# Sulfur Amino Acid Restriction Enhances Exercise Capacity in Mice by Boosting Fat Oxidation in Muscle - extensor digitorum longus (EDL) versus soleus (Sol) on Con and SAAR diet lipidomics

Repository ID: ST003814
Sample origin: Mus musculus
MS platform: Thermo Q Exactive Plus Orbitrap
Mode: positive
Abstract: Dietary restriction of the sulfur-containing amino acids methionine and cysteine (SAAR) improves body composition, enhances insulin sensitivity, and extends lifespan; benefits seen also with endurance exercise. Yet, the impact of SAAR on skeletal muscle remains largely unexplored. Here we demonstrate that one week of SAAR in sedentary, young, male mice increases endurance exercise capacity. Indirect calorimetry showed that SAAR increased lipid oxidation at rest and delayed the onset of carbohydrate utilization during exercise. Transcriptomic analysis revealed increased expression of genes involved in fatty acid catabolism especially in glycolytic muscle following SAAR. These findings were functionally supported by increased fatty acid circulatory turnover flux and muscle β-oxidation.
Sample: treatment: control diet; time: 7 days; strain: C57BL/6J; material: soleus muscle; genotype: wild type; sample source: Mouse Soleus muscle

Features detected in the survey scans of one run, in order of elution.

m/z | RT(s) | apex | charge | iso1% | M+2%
561.559 | 869 | 3.5e5 | - | - | -
816.552 | 871 | 1.6e6 | 1 | 70 | -
783.635 | 871 | 1.2e6 | 1 | 52 | -
814.570 | 871 | 9.3e5 | 1 | 40 | -
784.569 | 871 | 6.2e5 | - | - | -
384.325 | 871 | 4.4e5 | 1 | 31 | -
732.589 | 871 | 4.4e5 | - | - | -
650.644 | 871 | 3.7e5 | - | - | -
733.593 | 871 | 3.5e5 | - | - | -
436.268 | 871 | 3.2e5 | - | - | -
822.599 | 872 | 2.2e6 | 1 | 51 | 17
580.602 | 872 | 2.0e6 | 1 | 46 | 11
657.592 | 872 | 1.6e6 | 1 | 47 | 10
536.466 | 872 | 1.5e6 | 1 | 34 | -
563.575 | 872 | 1.1e6 | 1 | 41 | -
607.390 | 872 | 6.0e5 | 1 | 35 | -
552.404 | 872 | 5.8e5 | - | - | -
478.315 | 872 | 5.6e5 | 1 | 40 | -
717.613 | 872 | 5.6e5 | 1 | 42 | -
607.507 | 872 | 5.4e5 | 1 | 50 | -
932.717 | 872 | 4.2e5 | 1 | 63 | -
394.221 | 872 | 4.1e5 | - | - | -
385.272 | 872 | 3.8e5 | - | - | -
729.649 | 872 | 3.7e5 | 1 | 56 | -
266.283 | 872 | 3.2e5 | - | - | -
404.315 | 872 | 3.1e5 | - | - | -
552.571 | 872 | 3.1e5 | - | - | -
444.419 | 872 | 2.9e5 | - | - | -
749.179 | 872 | 2.7e5 | 1 | 45 | -
468.476 | 872 | 2.5e5 | - | - | -
665.654 | 873 | 2.6e6 | 1 | 45 | 11
597.935 | 873 | 1.9e6 | 1 | 23 | -
641.302 | 873 | 1.9e6 | 1 | 30 | -
723.600 | 873 | 1.5e6 | 1 | 43 | -
804.589 | 873 | 1.4e6 | 1 | 59 | -
358.200 | 873 | 1.1e6 | 1 | 23 | -
713.654 | 873 | 1.1e6 | 1 | 64 | -
683.607 | 873 | 1.0e6 | 1 | 64 | -
730.537 | 873 | 1.0e6 | 1 | 34 | -
396.383 | 873 | 6.9e5 | 1 | 23 | -
772.727 | 873 | 6.7e5 | 1 | 56 | -
702.648 | 873 | 6.3e5 | - | - | -
667.611 | 873 | 5.7e5 | - | - | -
802.738 | 873 | 5.0e5 | - | - | -
517.472 | 873 | 4.7e5 | - | - | -
668.615 | 873 | 4.4e5 | 1 | 25 | -
360.323 | 873 | 4.2e5 | - | - | -
279.158 | 873 | 4.1e5 | - | - | -
463.425 | 873 | 4.1e5 | - | - | -
699.603 | 873 | 3.9e5 | 1 | 47 | -
288.289 | 873 | 3.5e5 | - | - | -
364.260 | 873 | 3.5e5 | - | - | -
258.278 | 873 | 2.9e5 | - | - | -
718.644 | 873 | 2.9e5 | - | - | -
758.713 | 873 | 2.8e5 | 1 | 47 | -
669.333 | 873 | 2.7e5 | - | - | -
862.621 | 873 | 2.6e5 | - | - | -
730.681 | 873 | 2.4e5 | 1 | 52 | -
531.407 | 875 | 2.9e6 | 1 | 31 | 6
537.878 | 875 | 2.7e6 | 1 | 18 | -
440.349 | 875 | 2.2e6 | 1 | 24 | -
860.614 | 875 | 1.8e6 | - | - | -
770.605 | 875 | 1.4e6 | 1 | 48 | -
698.263 | 875 | 1.2e6 | 1 | 34 | -
413.265 | 875 | 1.0e6 | - | - | -
580.492 | 875 | 1.0e6 | 1 | 37 | -
754.537 | 875 | 9.3e5 | 1 | 47 | -
759.672 | 875 | 6.4e5 | - | - | -
707.605 | 875 | 6.2e5 | 1 | 62 | -
505.472 | 875 | 5.8e5 | - | - | -
746.509 | 875 | 5.7e5 | - | - | -
663.452 | 875 | 5.5e5 | 1 | 64 | -
535.883 | 875 | 5.5e5 | - | - | -
451.450 | 875 | 5.4e5 | 1 | 23 | -
952.743 | 875 | 5.0e5 | 1 | 61 | 28
786.743 | 875 | 4.0e5 | - | - | -
665.595 | 875 | 3.8e5 | 1 | 62 | -
936.748 | 875 | 3.7e5 | 1 | 62 | -
537.914 | 875 | 3.6e5 | - | - | -
738.586 | 875 | 3.6e5 | - | - | -
613.270 | 875 | 3.5e5 | - | - | -
447.346 | 875 | 3.4e5 | - | - | -
595.940 | 875 | 3.4e5 | - | - | -
555.889 | 875 | 3.3e5 | - | - | -
697.364 | 875 | 3.1e5 | - | - | -
722.507 | 875 | 3.0e5 | - | - | -
746.570 | 875 | 3.0e5 | - | - | -
962.764 | 875 | 2.9e5 | - | - | -
637.622 | 875 | 2.8e5 | - | - | -
553.389 | 875 | 2.7e5 | - | - | -
411.361 | 875 | 2.6e5 | - | - | -
798.599 | 876 | 1.2e6 | 1 | 58 | -
788.722 | 876 | 1.1e6 | 1 | 62 | -
804.552 | 876 | 6.2e5 | 1 | 44 | -
908.717 | 876 | 5.7e5 | - | - | -
740.520 | 876 | 4.9e5 | - | - | -
376.211 | 876 | 4.7e5 | - | - | -
577.518 | 876 | 3.0e5 | - | - | -
265.252 | 876 | 2.6e5 | - | - | -
780.589 | 876 | 2.5e5 | - | - | -
550.628 | 876 | 2.4e5 | - | - | -
538.518 | 877 | 7.9e5 | - | - | -
872.556 | 877 | 7.9e5 | 1 | 45 | -
835.366 | 879 | 1.7e6 | 1 | 53 | 14
892.653 | 879 | 6.8e5 | - | - | -
520.508 | 879 | 5.1e5 | - | - | -
845.586 | 880 | 6.8e5 | 2 | 103 | -
796.524 | 880 | 3.0e5 | - | - | -
832.301 | 880 | 2.7e5 | - | - | -
833.830 | 882 | 1.9e6 | 1 | 59 | 17
834.875 | 882 | 4.1e5 | 1 | 59 | -
951.712 | 882 | 2.6e5 | - | - | -
780.553 | 882 | 2.5e5 | - | - | -
835.381 | 883 | 1.2e6 | 1 | 55 | -
839.610 | 883 | 6.2e5 | - | - | -
787.314 | 883 | 3.6e5 | - | - | -
822.095 | 883 | 3.2e5 | - | - | -
688.526 | 883 | 2.6e5 | - | - | -
785.895 | 884 | 5.6e5 | 1 | 53 | -
814.611 | 886 | 7.0e5 | - | - | -
893.655 | 886 | 4.0e5 | - | - | -
809.863 | 886 | 2.8e5 | - | - | -
730.618 | 887 | 8.7e5 | 1 | 60 | -
832.583 | 889 | 1.8e6 | 1 | 54 | -
647.457 | 889 | 4.5e5 | 1 | 37 | -
787.299 | 889 | 3.8e5 | 1 | 42 | -
772.525 | 889 | 3.5e5 | 1 | 45 | -
771.637 | 889 | 2.9e5 | - | - | -
752.558 | 890 | 2.6e6 | 1 | 58 | 18
809.651 | 890 | 1.0e6 | - | - | -
445.366 | 890 | 9.3e5 | - | - | -
811.331 | 890 | 2.6e5 | - | - | -
833.844 | 890 | 2.6e5 | - | - | -
820.584 | 891 | 1.5e6 | 1 | 59 | -
958.732 | 891 | 4.3e5 | 1 | 63 | -
778.566 | 891 | 3.7e5 | - | - | -
829.679 | 891 | 3.6e5 | 1 | 46 | -
806.603 | 891 | 3.3e5 | 1 | 62 | -
735.572 | 891 | 2.6e5 | - | - | -
556.492 | 893 | 1.8e6 | 1 | 34 | 7
606.508 | 893 | 1.4e6 | 1 | 45 | 14
714.541 | 893 | 6.9e5 | 1 | 39 | 19
772.584 | 893 | 5.9e5 | 1 | 47 | -
652.501 | 893 | 3.5e5 | - | - | -
580.602 | 893 | 2.6e5 | - | - | -
815.537 | 894 | 1.8e6 | - | - | -
495.403 | 894 | 6.0e5 | 1 | 31 | -
465.466 | 894 | 3.1e5 | - | - | -
564.534 | 894 | 2.6e5 | 1 | 40 | -
934.732 | 895 | 2.9e6 | 1 | 65 | -
791.838 | 895 | 7.8e5 | 1 | 50 | -
797.649 | 895 | 6.5e5 | 1 | 38 | -
909.667 | 895 | 5.9e5 | 1 | 56 | 10
879.657 | 895 | 4.7e5 | 1 | 69 | -
978.759 | 895 | 4.6e5 | 1 | 62 | -
694.495 | 895 | 4.6e5 | 1 | 59 | -
793.261 | 897 | 7.4e5 | 1 | 48 | 17
521.456 | 897 | 5.9e5 | 1 | 29 | -
439.250 | 897 | 4.9e5 | 1 | 11 | -
893.673 | 897 | 3.4e5 | 1 | 82 | 49
954.758 | 897 | 3.0e5 | 1 | 61 | -
827.662 | 897 | 2.7e5 | 1 | 83 | -
762.543 | 898 | 2.0e6 | 1 | 60 | 13
625.575 | 898 | 7.5e5 | 1 | 42 | -
676.526 | 898 | 6.3e5 | 1 | 38 | -
624.416 | 898 | 6.2e5 | 1 | 45 | -
627.533 | 900 | 5.4e5 | 1 | 38 | -
603.534 | 900 | 3.5e5 | 1 | 52 | -
475.377 | 900 | 3.4e5 | - | - | -
652.512 | 900 | 2.6e5 | - | - | -
778.575 | 901 | 7.0e5 | 1 | 56 | -
738.542 | 901 | 5.6e5 | 1 | 54 | -
816.539 | 901 | 4.9e5 | - | - | -
766.534 | 901 | 3.5e5 | - | - | -
651.506 | 901 | 3.4e5 | - | - | -
540.461 | 902 | 1.1e6 | 1 | 38 | -
980.774 | 902 | 3.1e5 | 1 | 77 | -
550.217 | 902 | 2.5e5 | - | - | -
754.618 | 904 | 2.3e6 | 1 | 46 | -
796.619 | 904 | 2.1e6 | 1 | 59 | 15
311.257 | 904 | 1.7e6 | 1 | 20 | -
787.660 | 904 | 1.4e6 | 1 | 18 | -
784.582 | 905 | 1.6e6 | 1 | 37 | -
732.553 | 905 | 7.2e5 | 1 | 40 | -
790.535 | 905 | 6.8e5 | 1 | 58 | -
630.508 | 905 | 4.0e5 | 1 | 40 | -
592.565 | 905 | 3.2e5 | 1 | 40 | -
910.732 | 907 | 1.0e6 | 1 | 65 | -
647.458 | 907 | 7.3e5 | 1 | 47 | -
791.343 | 907 | 5.9e5 | 1 | 45 | -
429.372 | 907 | 5.5e5 | 1 | 30 | -
565.482 | 907 | 5.0e5 | 1 | 40 | -
822.598 | 907 | 4.4e5 | 1 | 57 | -
596.487 | 907 | 4.4e5 | 1 | 41 | -
806.649 | 907 | 3.8e5 | 1 | 52 | -
965.702 | 907 | 3.1e5 | 1 | 74 | -
559.516 | 907 | 3.0e5 | - | - | -
282.278 | 907 | 2.7e5 | - | - | -
740.603 | 907 | 2.4e5 | 1 | 47 | -
788.723 | 908 | 1.1e6 | 1 | 52 | -
870.596 | 908 | 7.3e5 | 1 | 61 | 13
587.463 | 908 | 7.0e5 | 1 | 38 | -
963.905 | 908 | 5.9e5 | - | - | -
479.409 | 908 | 5.1e5 | 1 | 21 | -
561.523 | 908 | 4.4e5 | 1 | 33 | -
944.752 | 908 | 3.8e5 | - | - | -
846.619 | 908 | 3.6e5 | 1 | 61 | -
890.707 | 908 | 3.0e5 | - | - | -
510.393 | 908 | 3.0e5 | - | - | -
615.497 | 908 | 2.5e5 | 1 | 57 | -
359.204 | 908 | 2.5e5 | - | - | -
858.596 | 909 | 2.3e6 | 1 | 45 | 9
794.602 | 909 | 1.9e6 | - | - | -
724.524 | 909 | 1.5e6 | 1 | 41 | -
764.559 | 909 | 7.7e5 | 1 | 51 | -
816.551 | 909 | 5.1e5 | 1 | 59 | -
285.242 | 909 | 4.9e5 | - | - | -
664.586 | 909 | 2.7e5 | - | - | -
547.344 | 911 | 1.4e6 | 1 | 35 | -
659.477 | 911 | 7.8e5 | 1 | 38 | -
650.571 | 911 | 7.7e5 | 1 | 30 | -
580.493 | 911 | 4.3e5 | 1 | 38 | -
662.571 | 911 | 2.9e5 | - | - | -
807.632 | 911 | 2.6e5 | - | - | -
585.448 | 911 | 2.5e5 | 1 | 58 | -
445.367 | 912 | 6.6e5 | 1 | 33 | -
789.317 | 912 | 5.2e5 | - | - | -
799.603 | 912 | 2.4e5 | 2 | 117 | -
787.909 | 914 | 5.4e5 | 1 | 51 | -
865.643 | 914 | 4.2e5 | - | - | -
846.667 | 915 | 8.4e5 | 1 | 45 | -
826.571 | 915 | 3.9e5 | 1 | 56 | -
815.660 | 915 | 3.1e5 | - | - | -
720.553 | 916 | 1.5e6 | 1 | 42 | 10
833.649 | 916 | 7.7e5 | 1 | 37 | -
339.288 | 916 | 5.2e5 | 1 | 25 | -
390.276 | 916 | 4.7e5 | - | - | -
798.643 | 918 | 1.4e6 | 1 | 50 | 13
656.524 | 918 | 1.4e6 | 1 | 44 | 13
587.539 | 918 | 9.8e5 | 1 | 32 | -
738.622 | 918 | 9.0e5 | 1 | 50 | -
805.677 | 918 | 7.6e5 | 1 | 49 | 18
754.574 | 918 | 7.0e5 | - | - | -
789.330 | 918 | 4.7e5 | 1 | 54 | -
778.615 | 918 | 4.7e5 | 1 | 55 | -
692.691 | 918 | 3.5e5 | - | - | -
729.192 | 918 | 2.4e5 | - | - | -
774.644 | 919 | 2.6e6 | 1 | 46 | -
779.567 | 919 | 1.1e6 | - | - | -
603.607 | 919 | 3.5e5 | - | - | -
292.299 | 919 | 3.1e5 | - | - | -
570.508 | 919 | 2.9e5 | 1 | 47 | -
758.605 | 919 | 2.8e5 | 1 | 47 | -
758.568 | 920 | 1.0e6 | 1 | 54 | -
591.497 | 922 | 1.8e6 | 1 | 40 | -
337.273 | 922 | 1.8e6 | 1 | 25 | -
798.539 | 922 | 1.7e6 | 1 | 57 | 11
782.568 | 922 | 1.5e6 | 1 | 50 | -
850.631 | 922 | 1.2e6 | 1 | 53 | -
629.453 | 922 | 4.2e5 | 1 | 39 | -
945.758 | 922 | 3.1e5 | - | - | -
573.487 | 923 | 2.8e6 | 1 | 36 | 6
613.479 | 923 | 2.5e6 | 1 | 46 | 11
311.257 | 923 | 1.7e6 | 1 | 23 | -
622.648 | 923 | 1.4e6 | 1 | 47 | 10
647.421 | 923 | 1.1e6 | 1 | 47 | -
405.372 | 923 | 7.0e5 | 1 | 32 | -
860.612 | 923 | 6.8e5 | 1 | 55 | -
605.622 | 923 | 6.2e5 | 1 | 46 | -
690.602 | 923 | 6.1e5 | 1 | 48 | -
447.382 | 923 | 4.5e5 | - | - | -
636.555 | 923 | 4.4e5 | 1 | 52 | -
957.678 | 923 | 4.3e5 | 1 | 56 | -
742.609 | 923 | 3.8e5 | 1 | 45 | -
846.639 | 923 | 3.6e5 | 1 | 46 | -
258.278 | 923 | 2.9e5 | - | - | -
642.305 | 923 | 2.5e5 | - | - | -
734.526 | 923 | 2.4e5 | - | - | -
824.659 | 925 | 2.4e6 | 1 | 50 | 14
822.636 | 925 | 1.8e6 | 1 | 59 | 12
658.596 | 925 | 8.9e5 | - | - | -
816.549 | 925 | 5.7e5 | 1 | 55 | -
803.662 | 925 | 5.2e5 | 1 | 52 | -
806.649 | 925 | 4.2e5 | 1 | 50 | -
466.258 | 925 | 3.4e5 | - | - | -
986.883 | 925 | 2.5e5 | - | - | -
531.407 | 926 | 2.5e6 | - | - | -
941.704 | 926 | 1.3e6 | 1 | 57 | -
826.630 | 926 | 8.7e5 | 1 | 43 | -
478.316 | 926 | 8.5e5 | 1 | 31 | -
916.722 | 926 | 7.9e5 | 1 | 68 | -
717.613 | 926 | 6.5e5 | - | - | -
621.628 | 926 | 6.2e5 | 1 | 36 | -
912.748 | 926 | 4.8e5 | 1 | 50 | -
699.603 | 926 | 4.2e5 | - | - | -
524.539 | 926 | 3.4e5 | - | - | -
666.599 | 926 | 3.2e5 | - | - | -
730.541 | 926 | 3.1e5 | - | - | -
703.653 | 926 | 3.0e5 | - | - | -
493.497 | 926 | 2.6e5 | - | - | -
776.615 | 927 | 1.1e6 | 1 | 44 | -
802.574 | 927 | 1.1e6 | 1 | 52 | -
920.754 | 927 | 9.9e5 | 1 | 69 | -
786.643 | 927 | 9.0e5 | 1 | 50 | -
458.362 | 927 | 7.5e5 | - | - | -
622.503 | 927 | 6.5e5 | 1 | 41 | -
932.718 | 927 | 6.3e5 | 1 | 59 | -
714.657 | 927 | 4.6e5 | - | - | -
708.576 | 927 | 4.5e5 | 1 | 48 | -
605.550 | 927 | 4.2e5 | - | - | -
413.265 | 927 | 3.7e5 | - | - | -
529.461 | 927 | 3.4e5 | - | - | -
768.634 | 927 | 3.1e5 | - | - | -
637.623 | 927 | 3.0e5 | 1 | 63 | -
679.448 | 927 | 2.9e5 | - | - | -
569.396 | 927 | 2.7e5 | - | - | -
782.649 | 929 | 2.0e6 | 1 | 47 | -
829.678 | 929 | 1.2e6 | 1 | 47 | -
731.577 | 929 | 2.6e5 | - | - | -
706.539 | 929 | 2.5e5 | - | - | -
265.252 | 929 | 2.4e5 | - | - | -
627.451 | 930 | 2.2e6 | 1 | 44 | -
565.436 | 930 | 1.3e6 | 1 | 37 | -
376.211 | 930 | 5.8e5 | - | - | -
285.242 | 930 | 5.6e5 | - | - | -
874.309 | 930 | 5.6e5 | 1 | 40 | -
572.488 | 930 | 4.5e5 | - | - | -
884.612 | 930 | 4.2e5 | 1 | 57 | -
983.694 | 930 | 3.6e5 | - | - | -
563.227 | 930 | 3.5e5 | - | - | -
738.585 | 930 | 3.5e5 | - | - | -
805.633 | 930 | 3.1e5 | - | - | -
653.655 | 930 | 2.9e5 | - | - | -
837.683 | 930 | 2.4e5 | - | - | -
802.739 | 932 | 1.3e6 | 1 | 61 | 18
774.707 | 932 | 1.3e6 | 1 | 48 | 18
683.607 | 932 | 1.2e6 | 1 | 51 | -
392.286 | 932 | 1.2e6 | - | - | -
942.738 | 932 | 1.1e6 | 1 | 63 | -
734.613 | 932 | 1.0e6 | 1 | 59 | -
755.577 | 932 | 8.4e5 | 1 | 28 | -
532.410 | 932 | 7.8e5 | - | - | -
641.302 | 932 | 7.5e5 | - | - | -
535.883 | 932 | 6.1e5 | - | - | -
479.481 | 932 | 6.1e5 | 1 | 30 | -
588.532 | 932 | 6.0e5 | 1 | 40 | -
384.325 | 932 | 5.4e5 | - | - | -
818.733 | 932 | 3.0e5 | - | - | -
714.556 | 932 | 2.9e5 | - | - | -
687.494 | 932 | 2.9e5 | - | - | -
464.373 | 932 | 2.5e5 | - | - | -
463.377 | 932 | 2.5e5 | - | - | -
665.654 | 933 | 2.8e6 | 1 | 43 | -
597.936 | 933 | 2.5e6 | 1 | 20 | -
967.719 | 933 | 2.2e6 | 1 | 64 | 19
772.728 | 933 | 2.1e6 | 1 | 48 | -
658.624 | 933 | 2.0e6 | 1 | 40 | 10
657.592 | 933 | 1.9e6 | - | - | -
596.524 | 933 | 1.8e6 | 1 | 38 | -
759.671 | 933 | 1.7e6 | 1 | 48 | -
641.597 | 933 | 1.6e6 | 1 | 52 | 16
800.722 | 933 | 1.5e6 | 1 | 59 | -
800.555 | 933 | 1.3e6 | 1 | 52 | -
358.200 | 933 | 1.2e6 | 1 | 22 | -
746.676 | 933 | 1.0e6 | 1 | 56 | -
985.880 | 933 | 1.0e6 | - | - | -
728.701 | 933 | 8.4e5 | 1 | 49 | -
418.258 | 933 | 8.3e5 | - | - | -
786.744 | 933 | 7.4e5 | 1 | 53 | -
758.712 | 933 | 7.2e5 | 1 | 57 | -
797.686 | 933 | 6.7e5 | 1 | 45 | -
780.630 | 933 | 6.5e5 | 1 | 58 | -
784.728 | 933 | 6.4e5 | 1 | 59 | -
394.221 | 933 | 6.2e5 | - | - | -
478.388 | 933 | 5.9e5 | 1 | 27 | -
730.681 | 933 | 5.8e5 | 1 | 65 | -
783.671 | 933 | 5.7e5 | 1 | 49 | -
768.754 | 933 | 5.5e5 | - | - | -
595.941 | 933 | 5.2e5 | - | - | -
697.364 | 933 | 4.7e5 | - | - | -
555.889 | 933 | 4.3e5 | - | - | -
892.723 | 933 | 4.1e5 | 1 | 73 | -
490.388 | 933 | 3.7e5 | - | - | -
279.158 | 933 | 3.4e5 | - | - | -
744.697 | 933 | 3.3e5 | - | - | -
752.759 | 933 | 3.2e5 | - | - | -
496.508 | 933 | 3.1e5 | - | - | -
484.268 | 933 | 3.0e5 | - | - | -
432.346 | 933 | 2.9e5 | - | - | -
740.704 | 933 | 2.7e5 | - | - | -
657.993 | 933 | 2.7e5 | - | - | -
720.576 | 933 | 2.6e5 | - | - | -
767.676 | 933 | 2.4e5 | - | - | -
613.270 | 933 | 2.4e5 | - | - | -
523.472 | 934 | 2.4e6 | 1 | 39 | -
337.273 | 934 | 2.4e6 | 1 | 22 | -
658.540 | 934 | 2.1e6 | 1 | 42 | -
946.769 | 934 | 1.2e6 | 1 | 67 | 25
662.571 | 934 | 8.0e5 | - | - | -
743.676 | 934 | 6.9e5 | 1 | 57 | -
